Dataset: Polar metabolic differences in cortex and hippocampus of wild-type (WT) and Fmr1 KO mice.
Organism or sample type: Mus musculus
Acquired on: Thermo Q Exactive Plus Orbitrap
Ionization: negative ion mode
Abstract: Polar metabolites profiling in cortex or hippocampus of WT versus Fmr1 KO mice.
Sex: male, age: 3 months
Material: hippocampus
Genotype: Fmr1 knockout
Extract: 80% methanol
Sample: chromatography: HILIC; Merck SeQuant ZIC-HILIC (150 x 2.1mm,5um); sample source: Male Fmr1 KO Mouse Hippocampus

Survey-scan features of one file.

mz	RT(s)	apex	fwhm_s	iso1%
121.051	871	2.0e5	12	-
148.051	871	2.0e5	15	-
133.051	871	1.5e5	12	-
92.024	871	1.4e5	12	-
147.067	871	1.3e5	12	-
150.066	871	1.1e5	12	-
162.066	871	1.0e5	12	-
172.062	871	8.2e4	12	-
202.073	871	8.0e4	10	-
129.091	880	2.6e5	28	-
128.034	881	3.9e5	12	-
78.958	884	5.4e5	16	-
116.927	886	5.3e5	18	-
128.034	892	4.9e5	7	-
88.039	892	4.2e5	4	-
107.035	893	3.5e5	6	-
145.051	893	2.0e5	18	-
134.046	893	1.7e5	9	-
78.958	896	5.4e5	10	-
107.035	899	6.7e5	16	-
134.046	899	1.8e5	16	-
131.035	899	1.7e5	7	-
173.046	899	8.0e4	23	-
144.056	899	7.6e4	15	-
198.078	899	7.1e4	15	-
95.024	900	8.0e4	15	-
88.039	902	4.0e5	10	-
128.034	903	4.5e5	12	7
115.075	903	3.6e5	35	-
121.028	903	2.9e5	32	-
121.040	903	2.9e5	20	-
129.091	903	2.6e5	13	-
102.055	905	7.3e5	110	-
96.968	905	6.4e5	9	-
83.024	905	2.7e5	23	-
124.050	905	9.2e4	15	-
82.040	905	8.9e4	42	-
150.066	906	1.0e5	16	-
93.008	906	8.4e4	15	-
132.056	908	3.5e5	23	-
